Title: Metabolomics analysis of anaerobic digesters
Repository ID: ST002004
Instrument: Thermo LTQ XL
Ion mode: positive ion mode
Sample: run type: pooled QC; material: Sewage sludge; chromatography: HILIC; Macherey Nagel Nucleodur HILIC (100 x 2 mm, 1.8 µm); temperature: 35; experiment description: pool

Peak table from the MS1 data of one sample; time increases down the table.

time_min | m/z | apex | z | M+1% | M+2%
14.77 | 259.060 | 1.0e4 | - | - | -
14.77 | 306.263 | 8.7e3 | - | - | -
14.78 | 158.012 | 4.2e5 | - | - | -
14.78 | 219.037 | 3.7e4 | - | - | -
14.78 | 420.279 | 1.3e4 | - | - | -
14.78 | 200.036 | 1.3e4 | - | - | -
14.78 | 192.052 | 1.2e4 | - | - | -
14.78 | 200.007 | 9.9e3 | - | - | -
14.78 | 219.006 | 8.1e3 | - | - | -
14.80 | 218.996 | 3.5e4 | - | - | -
14.80 | 268.097 | 2.6e4 | - | - | -
14.80 | 147.112 | 2.4e4 | - | - | -
14.80 | 118.086 | 1.5e4 | - | - | -
14.80 | 420.970 | 1.1e4 | - | - | -
14.80 | 243.288 | 8.9e3 | - | - | -
14.81 | 256.948 | 2.5e4 | - | - | -
14.81 | 139.992 | 1.2e4 | - | - | -
14.83 | 256.939 | 1.0e4 | - | - | -
14.84 | 98.975 | 2.9e4 | - | - | -
14.84 | 164.118 | 2.1e4 | - | - | -
14.84 | 301.984 | 1.7e4 | - | - | -
14.84 | 260.957 | 1.2e4 | - | - | -
14.84 | 204.141 | 1.2e4 | - | - | -
14.86 | 165.109 | 2.7e5 | 1 | 6 | -
14.86 | 200.019 | 7.3e4 | - | - | -
14.86 | 200.027 | 6.4e4 | - | - | -
14.86 | 241.049 | 6.1e4 | - | - | -
14.86 | 104.992 | 3.6e4 | - | - | -
14.86 | 237.978 | 3.3e4 | - | - | -
14.86 | 185.021 | 1.4e4 | - | - | -
14.86 | 181.024 | 1.4e4 | - | - | -
14.86 | 193.143 | 1.3e4 | - | - | -
14.86 | 222.026 | 1.2e4 | - | - | -
14.86 | 219.012 | 1.2e4 | - | - | -
14.86 | 415.957 | 1.0e4 | - | - | -
14.86 | 473.990 | 9.0e3 | - | - | -
14.87 | 158.012 | 3.7e5 | - | - | -
14.87 | 200.018 | 5.5e4 | - | - | -
14.87 | 294.929 | 4.6e4 | - | - | -
14.87 | 158.984 | 4.4e4 | - | - | -
14.87 | 358.012 | 3.2e4 | - | - | -
14.87 | 317.989 | 2.9e4 | - | - | -
14.87 | 286.118 | 2.3e4 | - | - | -
14.87 | 81.520 | 2.3e4 | - | - | -
14.87 | 301.008 | 2.1e4 | - | - | -
14.87 | 223.010 | 1.6e4 | - | - | -
14.87 | 117.113 | 1.6e4 | - | - | -
14.87 | 197.960 | 1.1e4 | - | - | -
14.87 | 303.068 | 1.0e4 | - | - | -
14.87 | 168.122 | 1.0e4 | - | - | -
14.87 | 279.038 | 9.9e3 | - | - | -
14.87 | 322.990 | 9.7e3 | - | - | -
14.87 | 131.162 | 9.0e3 | - | - | -
14.88 | 146.099 | 1.6e4 | - | - | -
14.88 | 107.031 | 1.2e4 | - | - | -
14.88 | 355.945 | 1.1e4 | - | - | -
14.88 | 546.398 | 9.7e3 | - | - | -
14.88 | 217.104 | 8.7e3 | - | - | -
14.90 | 239.106 | 1.2e4 | - | - | -
14.90 | 195.122 | 1.2e4 | - | - | -
14.90 | 221.021 | 1.1e4 | - | - | -
14.90 | 356.940 | 9.1e3 | - | - | -
14.90 | 199.180 | 8.0e3 | - | - | -
14.91 | 256.951 | 2.1e4 | - | - | -
14.91 | 164.119 | 2.0e4 | - | - | -
14.91 | 102.033 | 1.6e4 | - | - | -
14.91 | 256.957 | 7.8e3 | - | - | -
14.93 | 143.994 | 1.5e4 | - | - | -
14.93 | 159.015 | 1.1e4 | - | - | -
14.93 | 164.098 | 1.0e4 | - | - | -
14.93 | 286.106 | 9.1e3 | - | - | -
14.94 | 436.944 | 1.9e4 | - | - | -
14.94 | 268.103 | 1.1e4 | - | - | -
14.94 | 258.971 | 1.1e4 | - | - | -
14.94 | 135.101 | 8.1e3 | - | - | -
14.96 | 219.022 | 8.7e3 | - | - | -
14.97 | 123.091 | 3.8e5 | - | - | -
14.97 | 325.072 | 1.1e4 | - | - | -
14.97 | 243.287 | 9.6e3 | - | - | -
14.99 | 158.012 | 3.5e5 | - | - | -
14.99 | 165.109 | 2.3e5 | - | - | -
14.99 | 326.067 | 1.6e4 | - | - | -
14.99 | 391.284 | 1.4e4 | - | - | -
14.99 | 207.159 | 1.3e4 | - | - | -
14.99 | 309.098 | 1.0e4 | - | - | -
14.99 | 162.989 | 9.6e3 | - | - | -
14.99 | 83.060 | 9.3e3 | - | - | -
15.00 | 166.106 | 1.5e5 | - | - | -
15.00 | 198.950 | 2.3e4 | - | - | -
15.00 | 146.093 | 2.1e4 | - | - | -
15.00 | 191.022 | 1.5e4 | - | - | -
15.00 | 524.305 | 1.3e4 | - | - | -
15.00 | 200.945 | 1.1e4 | - | - | -
15.02 | 164.120 | 1.3e4 | - | - | -
15.02 | 391.224 | 1.2e4 | - | - | -
15.02 | 146.099 | 1.2e4 | - | - | -
15.02 | 567.328 | 1.1e4 | - | - | -
15.02 | 274.273 | 8.9e3 | - | - | -
15.02 | 109.075 | 8.3e3 | - | - | -
15.03 | 146.980 | 1.3e4 | - | - | -
15.03 | 165.013 | 1.1e4 | - | - | -
15.03 | 257.968 | 7.8e3 | - | - | -
15.05 | 196.954 | 1.4e4 | - | - | -
15.08 | 123.091 | 4.1e5 | - | - | -
15.08 | 158.985 | 2.9e4 | - | - | -
15.08 | 144.981 | 2.3e4 | - | - | -
15.08 | 256.945 | 1.6e4 | - | - | -
15.08 | 112.895 | 1.4e4 | - | - | -
15.08 | 181.981 | 1.1e4 | - | - | -
15.08 | 185.046 | 9.1e3 | - | - | -
15.09 | 112.896 | 1.7e4 | - | - | -
15.09 | 480.279 | 1.2e4 | - | - | -
15.11 | 139.999 | 9.9e3 | - | - | -
15.11 | 186.042 | 8.0e3 | - | - | -
15.12 | 287.116 | 6.5e4 | 1 | 17 | -
15.12 | 157.999 | 1.1e4 | - | - | -
15.12 | 212.086 | 9.5e3 | - | - | -
15.12 | 217.105 | 9.1e3 | - | - | -
15.12 | 262.041 | 8.8e3 | - | - | -
15.12 | 339.971 | 8.7e3 | - | - | -
15.14 | 81.987 | 5.5e4 | - | - | -
15.14 | 201.020 | 1.5e4 | - | - | -
15.14 | 286.121 | 1.2e4 | - | - | -
15.14 | 60.045 | 1.1e4 | - | - | -
15.14 | 158.001 | 1.1e4 | - | - | -
15.14 | 512.931 | 9.4e3 | - | - | -
15.15 | 325.073 | 1.3e4 | - | - | -
15.15 | 330.897 | 1.2e4 | - | - | -
15.17 | 101.071 | 5.4e4 | - | - | -
15.17 | 98.975 | 3.9e4 | - | - | -
15.17 | 167.110 | 1.0e4 | - | - | -
15.17 | 199.180 | 9.4e3 | - | - | -
15.18 | 307.488 | 1.4e4 | - | - | -
15.18 | 117.113 | 1.1e4 | - | - | -
15.18 | 199.982 | 8.6e3 | - | - | -
15.20 | 376.024 | 8.2e3 | - | - | -
15.21 | 435.252 | 1.8e4 | - | - | -
15.21 | 151.096 | 1.7e4 | - | - | -
15.21 | 277.477 | 1.4e4 | - | - | -
15.21 | 218.149 | 1.3e4 | - | - | -
15.21 | 83.060 | 8.0e3 | - | - | -
15.22 | 164.140 | 1.5e4 | - | - | -
15.22 | 162.989 | 1.2e4 | - | - | -
15.22 | 219.014 | 1.1e4 | - | - | -
15.22 | 257.976 | 1.1e4 | - | - | -
15.22 | 79.991 | 1.0e4 | - | - | -
15.22 | 260.957 | 9.6e3 | - | - | -
15.24 | 463.304 | 2.0e4 | - | - | -
15.24 | 181.980 | 8.0e3 | - | - | -
15.25 | 123.091 | 4.2e5 | - | - | -
15.25 | 200.063 | 1.3e4 | - | - | -
15.25 | 219.021 | 1.2e4 | - | - | -
15.25 | 232.929 | 1.1e4 | - | - | -
15.25 | 261.131 | 1.0e4 | - | - | -
15.25 | 274.274 | 9.0e3 | - | - | -
15.27 | 165.109 | 2.4e5 | - | - | -
15.27 | 325.069 | 1.4e4 | - | - | -
15.27 | 355.945 | 1.2e4 | - | - | -
15.28 | 420.970 | 9.7e3 | - | - | -
15.30 | 200.027 | 3.7e4 | - | - | -
15.30 | 118.086 | 2.8e4 | - | - | -
15.30 | 309.097 | 1.0e4 | - | - | -
15.30 | 202.056 | 9.5e3 | - | - | -
15.30 | 306.264 | 9.1e3 | - | - | -
15.30 | 436.254 | 8.9e3 | - | - | -
15.30 | 524.305 | 8.2e3 | - | - | -
15.31 | 200.033 | 1.7e4 | - | - | -
15.31 | 262.042 | 1.2e4 | - | - | -
15.31 | 208.557 | 8.6e3 | - | - | -
15.31 | 202.969 | 7.7e3 | - | - | -
15.33 | 158.012 | 3.1e5 | - | - | -
15.33 | 479.276 | 3.1e4 | - | - | -
15.33 | 167.963 | 9.7e3 | - | - | -
15.33 | 197.960 | 9.3e3 | - | - | -
15.34 | 256.973 | 1.1e5 | - | - | -
15.34 | 74.096 | 1.0e5 | - | - | -
15.34 | 325.071 | 1.5e4 | - | - | -
15.36 | 105.042 | 2.0e4 | - | - | -
15.36 | 420.279 | 9.0e3 | - | - | -
15.37 | 158.984 | 2.9e4 | - | - | -
15.37 | 200.029 | 1.9e4 | - | - | -
15.37 | 261.047 | 1.4e4 | - | - | -
15.37 | 200.009 | 1.1e4 | - | - | -
15.37 | 268.103 | 1.0e4 | - | - | -
15.37 | 258.971 | 8.1e3 | - | - | -
15.39 | 98.975 | 3.6e4 | - | - | -
15.39 | 164.115 | 3.0e4 | - | - | -
15.39 | 512.928 | 1.1e4 | - | - | -
15.39 | 267.171 | 9.0e3 | - | - | -
15.40 | 114.091 | 1.9e4 | - | - | -
15.40 | 158.987 | 1.5e4 | - | - | -
15.40 | 259.060 | 1.0e4 | - | - | -
15.40 | 146.099 | 9.1e3 | - | - | -
15.40 | 195.122 | 8.2e3 | - | - | -
15.42 | 166.114 | 1.5e4 | - | - | -
15.42 | 139.989 | 1.1e4 | - | - | -
15.43 | 200.014 | 1.6e4 | - | - | -
15.43 | 158.000 | 1.0e4 | - | - | -
15.43 | 330.896 | 1.0e4 | - | - | -
15.45 | 163.132 | 1.1e4 | - | - | -
15.45 | 131.162 | 9.3e3 | - | - | -
15.46 | 164.103 | 2.4e4 | - | - | -
15.46 | 146.099 | 8.2e3 | - | - | -
15.48 | 200.018 | 4.0e4 | - | - | -
15.48 | 82.026 | 1.1e4 | - | - | -
15.48 | 122.964 | 8.2e3 | - | - | -
15.49 | 96.921 | 1.6e4 | - | - | -
15.51 | 143.994 | 1.1e4 | - | - | -
15.52 | 164.106 | 5.0e4 | - | - | -
15.52 | 90.525 | 1.9e4 | - | - | -
15.52 | 546.399 | 1.2e4 | - | - | -
15.54 | 277.477 | 1.6e4 | - | - | -
15.54 | 155.154 | 1.2e4 | - | - | -
15.54 | 139.991 | 1.0e4 | - | - | -
15.54 | 218.943 | 9.4e3 | - | - | -
15.54 | 202.056 | 8.2e3 | - | - | -
15.55 | 77.071 | 2.5e4 | - | - | -
15.57 | 463.305 | 1.9e4 | - | - | -
15.57 | 124.086 | 1.4e4 | - | - | -
15.57 | 117.113 | 1.2e4 | - | - | -
15.57 | 98.000 | 1.0e4 | - | - | -
15.57 | 222.026 | 8.9e3 | - | - | -
15.58 | 136.940 | 1.6e5 | - | - | -
15.58 | 146.093 | 2.0e4 | - | - | -
15.58 | 150.094 | 1.2e4 | - | - | -
15.58 | 167.963 | 9.1e3 | - | - | -
15.59 | 165.109 | 1.8e5 | - | - | -
15.59 | 287.116 | 7.6e4 | - | - | -
15.59 | 101.071 | 5.7e4 | - | - | -
15.59 | 144.981 | 3.4e4 | - | - | -
15.59 | 146.094 | 1.5e4 | - | - | -
15.59 | 185.021 | 1.4e4 | - | - | -
15.59 | 261.130 | 1.3e4 | - | - | -
15.59 | 168.122 | 1.1e4 | - | - | -
15.59 | 301.007 | 8.9e3 | - | - | -
15.59 | 296.927 | 8.8e3 | - | - | -
15.59 | 277.104 | 8.2e3 | - | - | -
15.61 | 112.896 | 2.1e4 | - | - | -
15.61 | 326.067 | 1.1e4 | - | - | -
15.61 | 480.280 | 9.5e3 | - | - | -
15.62 | 104.107 | 1.9e4 | - | - | -
15.62 | 164.120 | 1.2e4 | - | - | -
15.62 | 306.263 | 1.1e4 | - | - | -
15.64 | 200.032 | 1.5e4 | - | - | -
15.64 | 391.284 | 1.3e4 | - | - | -
15.64 | 228.494 | 1.0e4 | - | - | -
15.64 | 386.482 | 7.8e3 | - | - | -
15.65 | 180.987 | 8.3e3 | - | - | -
15.65 | 143.994 | 7.8e3 | - | - | -
15.67 | 118.086 | 3.4e4 | - | - | -
15.67 | 165.115 | 1.0e4 | - | - | -
15.67 | 208.990 | 8.5e3 | - | - | -
15.71 | 325.072 | 1.6e4 | - | - | -
15.71 | 524.305 | 1.1e4 | - | - | -
15.71 | 267.171 | 8.2e3 | - | - | -
15.71 | 199.180 | 7.6e3 | - | - | -
15.73 | 164.107 | 6.0e4 | - | - | -
15.73 | 200.018 | 3.8e4 | - | - | -
15.73 | 104.992 | 2.8e4 | - | - | -
15.73 | 243.287 | 1.2e4 | - | - | -
15.73 | 72.879 | 1.2e4 | - | - | -
15.73 | 286.106 | 1.2e4 | - | - | -
15.74 | 117.113 | 1.6e4 | - | - | -
15.74 | 282.013 | 1.5e4 | - | - | -
15.74 | 326.067 | 1.4e4 | - | - | -
15.74 | 222.026 | 1.1e4 | - | - | -
15.74 | 168.122 | 8.3e3 | - | - | -
15.79 | 200.018 | 3.1e4 | - | - | -
15.79 | 112.895 | 2.1e4 | - | - | -
15.79 | 268.103 | 7.9e3 | - | - | -
15.79 | 139.998 | 7.6e3 | - | - | -
15.80 | 153.090 | 1.6e4 | - | - | -
15.80 | 411.321 | 1.2e4 | - | - | -
15.80 | 196.954 | 1.0e4 | - | - | -
15.82 | 74.096 | 1.2e5 | - | - | -
15.82 | 98.975 | 2.5e4 | - | - | -
15.82 | 320.978 | 1.2e4 | - | - | -
15.82 | 165.013 | 1.2e4 | - | - | -
15.82 | 452.917 | 7.6e3 | - | - | -
15.83 | 197.955 | 1.4e4 | - | - | -
15.83 | 98.000 | 8.7e3 | - | - | -
15.85 | 165.109 | 1.8e5 | - | - | -
15.85 | 178.125 | 2.2e4 | - | - | -
15.85 | 159.015 | 9.7e3 | - | - | -
15.86 | 104.107 | 1.9e4 | - | - | -
15.86 | 164.117 | 1.7e4 | - | - | -
15.86 | 232.928 | 1.1e4 | - | - | -
15.86 | 286.121 | 9.9e3 | - | - | -
15.86 | 225.002 | 7.5e3 | - | - | -
15.88 | 164.107 | 5.6e4 | - | - | -
15.88 | 455.347 | 1.8e4 | - | - | -
15.88 | 177.006 | 1.2e4 | - | - | -
15.88 | 83.060 | 9.1e3 | - | - | -
15.89 | 162.989 | 9.3e3 | - | - | -
15.91 | 120.966 | 9.7e4 | - | - | -
15.91 | 164.106 | 6.6e4 | - | - | -
15.91 | 200.019 | 3.9e4 | - | - | -
15.91 | 98.975 | 3.1e4 | - | - | -
15.91 | 170.128 | 2.5e4 | - | - | -
15.91 | 87.091 | 1.9e4 | - | - | -
15.91 | 204.141 | 1.4e4 | - | - | -
15.91 | 261.047 | 9.9e3 | - | - | -
15.92 | 158.996 | 3.8e5 | - | - | -
15.92 | 256.939 | 1.7e4 | - | - | -
15.92 | 217.105 | 1.2e4 | - | - | -
15.92 | 277.104 | 9.2e3 | - | - | -
15.92 | 82.970 | 8.7e3 | - | - | -
15.92 | 321.131 | 8.4e3 | - | - | -
15.94 | 164.140 | 1.2e4 | - | - | -
15.94 | 436.944 | 8.7e3 | - | - | -
15.95 | 192.141 | 5.6e4 | - | - | -
15.95 | 223.010 | 1.3e4 | - | - | -
15.95 | 167.110 | 1.1e4 | - | - | -
15.97 | 287.116 | 6.0e4 | - | - | -
15.97 | 146.094 | 1.7e4 | - | - | -
15.97 | 165.115 | 1.2e4 | - | - | -
15.98 | 198.950 | 1.4e4 | - | - | -
15.99 | 105.042 | 2.3e4 | - | - | -
15.99 | 200.030 | 1.9e4 | - | - | -
15.99 | 208.990 | 1.2e4 | - | - | -
16.01 | 164.098 | 9.6e3 | - | - | -
16.02 | 87.091 | 4.8e4 | - | - | -
16.02 | 207.159 | 1.3e4 | - | - | -
16.02 | 146.099 | 1.0e4 | - | - | -
16.02 | 139.990 | 1.0e4 | - | - | -
16.02 | 406.202 | 7.6e3 | - | - | -
16.04 | 164.080 | 1.3e4 | - | - | -
16.05 | 104.107 | 1.9e4 | - | - | -
16.07 | 81.987 | 5.3e4 | - | - | -
16.07 | 325.072 | 1.4e4 | - | - | -
16.07 | 193.143 | 9.3e3 | - | - | -
16.07 | 185.021 | 7.9e3 | - | - | -
16.08 | 158.985 | 2.7e4 | - | - | -
16.08 | 243.287 | 1.0e4 | - | - | -
16.08 | 201.019 | 9.5e3 | - | - | -
16.11 | 200.028 | 2.0e4 | - | - | -
16.13 | 288.117 | 1.1e4 | - | - | -
16.13 | 143.994 | 7.6e3 | - | - | -
16.14 | 98.919 | 7.8e3 | - | - | -
16.16 | 479.276 | 3.8e4 | - | - | -
16.16 | 158.986 | 2.8e4 | - | - | -
16.16 | 572.941 | 1.1e4 | - | - | -
16.16 | 197.960 | 9.8e3 | - | - | -
16.16 | 302.305 | 8.1e3 | - | - | -
16.16 | 168.123 | 8.1e3 | - | - | -
16.16 | 90.525 | 8.1e3 | - | - | -
16.17 | 287.116 | 6.6e4 | - | - | -
16.17 | 98.975 | 2.8e4 | - | - | -
16.17 | 166.113 | 1.3e4 | - | - | -
16.17 | 420.280 | 1.3e4 | - | - | -
16.17 | 242.087 | 1.1e4 | - | - | -
16.20 | 164.106 | 6.1e4 | - | - | -
16.20 | 200.018 | 3.1e4 | - | - | -
16.20 | 146.094 | 1.4e4 | - | - | -
16.20 | 155.154 | 1.2e4 | - | - | -
16.20 | 358.367 | 9.0e3 | - | - | -
16.22 | 80.993 | 1.8e4 | - | - | -
16.22 | 326.066 | 1.6e4 | - | - | -
16.22 | 61.047 | 1.5e4 | - | - | -
16.22 | 199.180 | 1.0e4 | - | - | -
16.23 | 218.943 | 9.3e3 | - | - | -
16.23 | 464.305 | 8.2e3 | - | - | -
16.25 | 213.934 | 2.1e4 | - | - | -
16.25 | 198.950 | 1.7e4 | - | - | -
16.25 | 204.141 | 1.4e4 | - | - | -
16.25 | 256.952 | 1.3e4 | - | - | -
16.25 | 158.000 | 8.8e3 | - | - | -
16.25 | 200.105 | 8.4e3 | - | - | -
16.25 | 201.020 | 8.3e3 | - | - | -
16.25 | 232.928 | 8.0e3 | - | - | -
16.25 | 215.931 | 7.5e3 | - | - | -
16.26 | 164.118 | 1.2e4 | - | - | -
16.26 | 524.305 | 1.2e4 | - | - | -
16.28 | 77.071 | 2.3e4 | - | - | -
16.28 | 286.118 | 2.0e4 | - | - | -
16.28 | 104.107 | 1.4e4 | - | - | -
16.28 | 391.224 | 1.2e4 | - | - | -
16.28 | 239.105 | 7.6e3 | - | - | -
16.29 | 158.996 | 3.2e5 | - | - | -
16.29 | 98.975 | 2.3e4 | - | - | -
16.29 | 164.104 | 1.9e4 | - | - | -
16.29 | 256.948 | 1.4e4 | - | - | -
16.29 | 223.010 | 1.0e4 | - | - | -
16.29 | 139.988 | 7.8e3 | - | - | -
16.31 | 208.990 | 1.8e4 | - | - | -
16.31 | 301.984 | 8.5e3 | - | - | -
16.32 | 158.012 | 1.9e5 | - | - | -
16.32 | 242.284 | 5.7e4 | - | - | -
16.34 | 202.019 | 1.5e4 | - | - | -
16.34 | 181.979 | 1.3e4 | - | - | -
16.34 | 165.115 | 1.1e4 | - | - | -
16.34 | 131.117 | 8.8e3 | - | - | -
16.34 | 436.944 | 8.7e3 | - | - | -
16.35 | 87.091 | 9.2e4 | - | - | -
16.35 | 82.026 | 1.5e4 | - | - | -
16.35 | 172.907 | 8.2e3 | - | - | -
16.37 | 218.996 | 2.4e4 | - | - | -
16.37 | 546.399 | 1.0e4 | - | - | -
16.38 | 166.113 | 1.6e4 | - | - | -
16.38 | 180.994 | 1.4e4 | - | - | -
